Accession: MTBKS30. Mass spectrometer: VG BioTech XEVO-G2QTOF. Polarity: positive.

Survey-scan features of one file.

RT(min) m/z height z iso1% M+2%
2.75 762.112 3.9e2 1 64 -
2.75 307.177 3.4e2 - - -
2.75 110.022 6.0e2 - - -
2.75 273.060 5.4e2 - - -
2.75 402.576 5.5e2 - - -
2.75 705.171 5.4e2 - - -
2.76 691.176 7.8e2 - - -
2.76 726.224 5.0e2 - - -
2.76 711.205 5.5e2 1 33 -
2.76 289.114 7.3e2 - - -
2.76 708.190 4.8e2 - - -
2.76 808.122 5.9e2 - - -
2.76 747.151 5.8e2 - - -
2.76 803.127 4.8e2 - - -
2.76 169.981 3.7e2 - - -
2.76 727.215 5.2e2 - - -
2.77 707.203 4.2e2 - - -
2.77 691.212 3.6e2 - - -
2.77 169.975 3.5e2 - - -
2.77 518.134 4.6e2 - - -
2.77 707.164 4.4e2 - - -
2.78 251.138 8.9e2 - - -
2.78 913.279 4.4e2 - - -
2.78 515.127 5.5e2 - - -
2.78 402.577 4.6e2 - - -
2.78 660.167 4.0e2 - - -
2.78 186.954 3.6e2 - - -
2.79 517.145 6.1e2 - - -
2.79 202.951 3.6e2 - - -
2.80 913.299 7.5e2 1 30 12
2.80 914.285 4.5e2 - - -
2.80 159.093 3.9e2 - - -
2.80 913.285 5.7e2 - - -
2.80 146.063 4.9e2 - - -
2.80 209.095 3.7e2 - - -
2.81 705.170 5.3e2 - - -
2.81 169.978 4.9e2 - - -
2.81 192.068 3.4e2 - - -
2.81 565.230 3.7e2 1 54 -
2.81 181.085 5.8e2 - - -
2.81 565.248 4.6e2 - - -
2.82 146.059 6.9e2 - - -
2.82 295.059 3.8e2 - - -
2.82 111.020 4.7e2 - - -
2.82 186.958 4.3e2 - - -
2.82 341.082 3.5e2 - - -
2.83 110.020 6.7e2 - - -
2.83 171.992 3.5e2 - - -
2.83 913.309 3.5e2 - - -
2.83 141.960 4.4e2 - - -
2.83 705.162 4.4e2 - - -
2.83 913.273 5.5e2 - - -
2.83 708.196 6.9e2 - - -
2.83 181.087 6.6e2 - - -
2.83 190.089 6.4e2 - - -
2.83 747.164 3.6e2 1 43 -
2.83 251.140 7.4e2 - - -
2.83 344.121 3.5e2 - - -
2.83 202.952 3.5e2 - - -
2.84 128.949 4.3e2 - - -
2.84 190.085 7.0e2 1 13 -
2.84 517.149 6.4e2 - - -
2.84 487.123 4.0e2 - - -
2.85 499.142 4.2e2 - - -
2.85 181.090 3.9e2 - - -
2.85 517.129 9.0e2 - - -
2.85 447.110 7.3e2 1 30 -
2.85 337.093 4.5e2 - - -
2.85 735.653 4.2e2 2 137 -
2.85 1417.368 5.5e2 - - -
2.85 487.111 4.6e2 - - -
2.86 447.115 7.8e2 1 24 -
2.86 1417.394 5.6e2 - - -
2.86 660.174 3.8e2 - - -
2.86 726.215 5.6e2 - - -
2.87 487.131 5.3e2 - - -
2.87 726.233 4.9e2 - - -
2.87 516.128 7.6e2 - - -
2.87 706.163 6.5e2 - - -
2.87 341.068 3.4e2 - - -
2.87 692.213 7.0e2 - - -
2.87 251.140 6.1e2 - - -
2.87 706.176 6.0e2 - - -
2.87 188.069 4.2e2 - - -
2.87 747.130 3.9e2 - - -
2.87 705.152 6.5e2 - - -
2.87 692.173 4.8e2 - - -
2.87 499.123 4.9e2 1 40 -
2.87 202.951 3.8e2 - - -
2.88 735.147 3.4e2 - - -
2.88 243.142 4.2e2 - - -
2.88 251.137 4.0e2 - - -
2.88 747.167 3.5e2 - - -
2.88 295.056 7.2e2 - - -
2.88 1417.347 3.6e2 - - -
2.89 447.110 9.5e2 - - -
2.89 142.086 4.3e2 - - -
2.89 747.144 5.4e2 - - -
2.89 267.163 6.6e2 - - -
2.89 708.177 9.3e2 - - -
2.89 693.216 4.9e2 - - -
2.89 721.168 4.1e2 1 44 -
2.90 723.181 5.8e2 - - -
2.90 190.089 5.2e2 - - -
2.90 128.953 4.1e2 - - -
2.90 693.198 6.5e2 1 27 -
2.91 721.157 3.8e2 - - -
2.91 708.165 4.1e2 - - -
2.91 169.978 4.2e2 - - -
2.92 708.184 6.9e2 - - -
2.92 141.963 3.7e2 - - -
2.92 693.184 6.8e2 1 18 -
2.92 726.227 4.1e2 - - -
2.92 773.221 7.0e2 - - -
2.92 295.063 8.9e2 - - -
2.92 629.157 5.6e2 1 26 -
2.92 128.951 4.9e2 - - -
2.93 517.141 6.9e2 - - -
2.93 692.178 5.3e2 - - -
2.93 182.986 3.9e2 - - -
2.93 251.136 6.8e2 - - -
2.94 707.173 9.4e2 - - -
2.94 466.100 4.7e2 - - -
2.94 517.135 7.7e2 - - -
2.94 141.959 4.1e2 - - -
2.94 708.188 4.8e2 - - -
2.94 205.121 4.1e2 - - -
2.94 747.154 3.5e2 - - -
2.95 305.066 5.0e2 - - -
2.95 251.141 5.5e2 - - -
2.95 629.157 8.0e2 - - -
2.95 466.097 3.6e2 - - -
2.95 705.185 3.8e2 - - -
2.95 773.207 7.4e2 - - -
2.95 154.990 3.6e2 - - -
2.96 111.022 4.1e2 - - -
2.96 773.227 4.9e2 - - -
2.96 707.199 5.8e2 - - -
2.96 337.095 6.1e2 - - -
2.96 710.212 7.1e2 - - -
2.96 179.033 4.4e2 - - -
2.96 169.975 4.0e2 - - -
2.97 707.173 8.4e2 - - -
2.97 354.096 3.8e2 - - -
2.97 396.124 3.9e2 - - -
2.97 773.215 4.0e2 - - -
2.97 327.106 4.0e2 - - -
2.97 387.161 8.8e2 - - -
2.97 135.044 5.4e2 - - -
2.97 181.050 8.5e2 - - -
2.97 393.058 4.9e2 - - -
2.97 387.145 4.6e2 - - -
2.97 354.090 4.4e2 - - -
2.98 707.183 6.9e2 - - -
2.98 337.092 6.9e2 1 24 -
2.98 692.209 3.6e2 - - -
2.98 705.170 3.4e2 - - -
2.98 613.176 5.4e2 - - -
2.98 158.001 4.2e2 - - -
2.98 179.036 3.8e2 - - -
2.98 517.120 3.7e2 - - -
2.98 251.138 5.9e2 - - -
2.98 692.198 3.5e2 - - -
2.98 370.094 3.7e2 - - -
2.99 179.032 5.9e2 - - -
2.99 628.149 5.5e2 - - -
2.99 613.170 3.5e2 1 41 -
2.99 158.005 5.0e2 - - -
2.99 465.098 3.7e2 - - -
2.99 710.202 6.4e2 - - -
3.00 691.202 4.8e2 - - -
3.00 182.986 3.7e2 - - -
3.00 595.162 3.5e2 1 44 -
3.00 515.124 6.4e2 - - -
3.00 707.175 6.3e2 - - -
3.01 130.967 7.5e2 - - -
3.01 691.181 3.8e2 - - -
3.01 353.093 4.6e2 - - -
3.02 708.183 3.9e2 - - -
3.02 251.142 5.0e2 - - -
3.02 186.959 3.4e2 - - -
3.02 130.159 5.1e2 - - -
3.03 181.054 3.6e2 - - -
3.03 347.126 5.3e2 - - -
3.03 169.980 5.1e2 - - -
3.03 111.021 4.8e2 - - -
3.03 710.216 4.4e2 - - -
3.03 493.220 3.8e2 - - -
3.03 710.193 5.2e2 - - -
3.03 691.189 6.4e2 - - -
3.03 515.126 5.0e2 - - -
3.04 158.004 6.0e2 - - -
3.04 261.128 6.5e2 - - -
3.04 709.184 5.5e2 - - -
3.04 454.023 4.4e2 1 44 -
3.04 454.016 4.8e2 - - -
3.04 408.012 3.4e2 - - -
3.05 354.095 7.1e2 - - -
3.05 498.015 4.6e2 - - -
3.05 762.105 7.4e2 - - -
3.05 763.121 7.7e2 - - -
3.05 560.606 4.8e2 - - -
3.06 551.127 5.6e2 - - -
3.06 558.103 4.7e2 - - -
3.06 251.140 3.5e2 - - -
3.06 265.160 4.4e2 - - -
3.06 544.140 5.9e2 2 36 -
3.06 561.126 4.0e2 - - -
3.06 145.065 3.7e2 - - -
3.06 544.132 4.5e2 2 47 -
3.07 707.193 8.0e2 - - -
3.07 235.075 4.5e2 - - -
3.07 735.155 3.9e2 - - -
3.07 561.107 9.0e2 - - -
3.07 747.155 5.4e2 1 39 -
3.07 551.630 5.0e2 - - -
3.07 1087.250 3.4e2 1 78 -
3.07 728.673 5.5e2 - - -
3.07 1090.758 4.1e2 - - -
3.07 377.086 5.3e2 - - -
3.07 1090.242 3.6e2 2 75 -
3.07 395.059 9.6e2 - - -
3.07 913.200 9.6e2 2 97 -
3.07 358.110 4.5e2 - - -
3.07 1063.295 3.4e2 1 55 -
3.08 561.612 3.5e2 - - -
3.08 270.007 7.2e2 - - -
3.08 731.186 4.7e2 - - -
3.08 735.655 4.0e2 - - -
3.08 338.092 5.5e2 - - -
3.08 288.021 4.3e2 - - -
3.08 1114.206 3.6e2 - - -
3.08 544.130 3.7e2 - - -
3.08 139.038 3.5e2 - - -
3.08 135.045 7.6e2 - - -
3.08 735.143 3.5e2 - - -
3.09 551.118 5.9e2 - - -
3.09 601.071 4.3e2 - - -
3.09 560.634 3.9e2 - - -
3.09 141.959 3.6e2 - - -
3.09 1115.197 6.2e2 - - -
3.09 1267.301 3.4e2 - - -
3.09 601.086 9.0e2 - - -
3.09 747.164 3.5e2 - - -
3.10 395.065 6.4e2 - - -
3.10 728.174 5.6e2 1 36 -
3.10 764.118 5.0e2 - - -
3.10 561.613 3.5e2 - - -
3.10 731.190 4.8e2 - - -
3.10 1114.177 3.5e2 - - -
3.10 558.614 9.6e2 - - -
3.10 139.040 3.8e2 - - -
3.10 265.157 5.0e2 - - -
3.10 551.126 6.5e2 2 41 -
3.10 395.049 3.5e2 - - -
3.11 762.113 9.0e2 - - -
3.11 163.009 5.6e2 - - -
3.11 251.140 4.3e2 - - -
3.11 543.637 8.3e2 - - -
3.11 728.163 6.8e2 2 49 -
3.11 1118.201 4.9e2 - - -
3.11 1114.222 4.2e2 - - -
3.11 148.064 3.5e2 - - -
3.11 560.619 9.2e2 2 57 -
3.11 371.102 5.7e2 - - -
3.11 343.085 4.0e2 - - -
3.11 270.011 5.3e2 - - -
3.11 129.056 3.9e2 - - -
3.11 474.261 3.8e2 - - -
3.11 153.091 4.0e2 - - -
3.12 1117.213 7.6e2 - - -
3.12 763.135 4.9e2 - - -
3.12 560.611 8.6e2 - - -
3.12 265.155 4.2e2 - - -
3.12 202.121 4.7e2 - - -
3.12 295.131 4.5e2 - - -
3.12 371.110 5.6e2 - - -
3.12 736.672 5.2e2 - - -
3.12 543.631 4.6e2 - - -
3.12 454.019 4.4e2 - - -
3.12 710.205 3.4e2 - - -
3.12 763.109 6.6e2 - - -
3.12 528.214 5.4e2 1 23 -
3.13 171.102 8.3e2 - - -
3.13 762.099 5.4e2 - - -
3.13 498.011 3.8e2 - - -
3.15 709.184 5.7e2 - - -
3.15 344.133 5.5e2 - - -
3.15 578.262 8.0e2 1 33 -
3.15 354.095 8.4e2 - - -
3.15 217.155 6.7e2 - - -
3.16 365.062 7.8e2 - - -
3.16 611.164 7.2e2 1 38 -
3.16 365.066 7.1e2 - - -
3.16 710.198 4.1e2 - - -
3.16 158.005 3.7e2 - - -
3.16 473.250 3.6e2 - - -
3.16 559.622 3.5e2 - - -
3.17 130.967 4.9e2 - - -
3.17 517.136 4.4e2 - - -
3.17 265.151 3.4e2 - - -
3.17 158.001 3.7e2 - - -
3.17 578.258 4.6e2 - - -
3.17 535.139 3.4e2 - - -
3.17 394.066 3.7e2 - - -
3.17 365.072 3.6e2 - - -
3.17 707.181 4.3e2 - - -
3.17 128.952 4.0e2 - - -
3.18 251.139 3.5e2 - - -
3.18 353.094 7.1e2 - - -
3.19 165.055 5.0e2 - - -
3.19 535.142 4.7e2 - - -
3.19 470.232 4.5e2 - - -
3.19 356.104 8.2e2 - - -
3.19 354.099 5.0e2 - - -
3.20 535.148 4.2e2 - - -
3.20 177.054 4.5e2 - - -
3.20 127.075 3.4e2 - - -
3.20 356.116 3.4e2 - - -
3.21 110.020 5.5e2 - - -
3.21 354.093 4.8e2 - - -
3.21 111.019 4.4e2 - - -
3.21 182.986 3.8e2 - - -
3.21 475.178 4.8e2 1 28 -
3.21 470.233 4.3e2 - - -
3.21 130.969 3.7e2 - - -
3.21 312.118 3.5e2 - - -
3.21 641.175 4.3e2 - - -
3.22 709.205 7.8e2 - - -
3.22 242.144 3.4e2 - - -
3.22 312.130 3.4e2 - - -
3.23 186.959 4.2e2 - - -
3.23 128.950 4.1e2 - - -
3.23 127.076 4.0e2 - - -
3.23 130.966 6.0e2 - - -
3.23 474.164 4.1e2 - - -
3.23 210.148 4.1e2 - - -
3.24 225.154 4.0e2 - - -
3.25 472.256 6.8e2 - - -
3.25 441.125 4.8e2 - - -
3.25 210.150 4.4e2 - - -
3.25 200.129 4.5e2 - - -
3.25 225.146 4.2e2 - - -
3.25 251.135 4.0e2 - - -
3.26 709.182 4.2e2 - - -
3.26 420.189 6.9e2 - - -
3.26 158.007 5.2e2 - - -
3.27 169.979 3.5e2 - - -
3.28 128.952 5.5e2 - - -
3.28 709.199 7.8e2 - - -
3.28 478.154 6.2e2 1 39 -
3.28 472.253 5.7e2 - - -
3.28 171.991 3.6e2 - - -
3.28 441.123 3.8e2 - - -
3.28 325.138 3.5e2 - - -
3.29 472.246 5.1e2 - - -
3.29 420.193 3.8e2 - - -
3.29 709.207 5.4e2 - - -
3.29 251.137 4.6e2 - - -
3.29 186.954 4.2e2 - - -
3.29 441.106 4.3e2 - - -
3.30 128.949 4.1e2 - - -
3.30 147.041 3.8e2 - - -
3.30 171.994 3.6e2 - - -
3.30 405.170 5.0e2 - - -
3.30 186.959 3.8e2 - - -
3.31 478.647 4.6e2 - - -
3.31 393.054 4.5e2 - - -
3.31 147.044 4.2e2 - - -
3.31 294.115 4.2e2 - - -
3.32 182.082 4.4e2 - - -
3.32 165.054 3.7e2 - - -
3.32 478.150 8.4e2 - - -
3.32 128.951 4.9e2 - - -
3.32 294.121 3.4e2 - - -
3.32 225.075 7.0e2 - - -
3.32 186.957 4.5e2 - - -
3.33 127.075 3.8e2 - - -
3.33 470.226 7.8e2 - - -
3.33 164.043 3.6e2 - - -
3.34 291.169 8.2e2 - - -
3.34 195.067 6.5e2 - - -
3.35 169.976 4.9e2 - - -
3.35 534.196 5.4e2 - - -
3.35 111.020 4.9e2 - - -
3.36 110.020 5.4e2 - - -
3.36 158.003 5.7e2 - - -
3.36 182.986 3.4e2 - - -
3.36 707.179 5.1e2 - - -
3.37 578.264 3.5e2 - - -
3.37 408.023 5.5e2 - - -
3.38 157.047 4.8e2 - - -
3.38 763.100 4.3e2 - - -
3.38 173.129 3.5e2 - - -
3.38 470.653 5.0e2 - - -
3.38 559.615 4.8e2 - - -
3.38 394.062 8.1e2 - - -
3.38 165.048 5.8e2 - - -
3.39 394.054 6.3e2 - - -
3.39 145.029 6.3e2 - - -
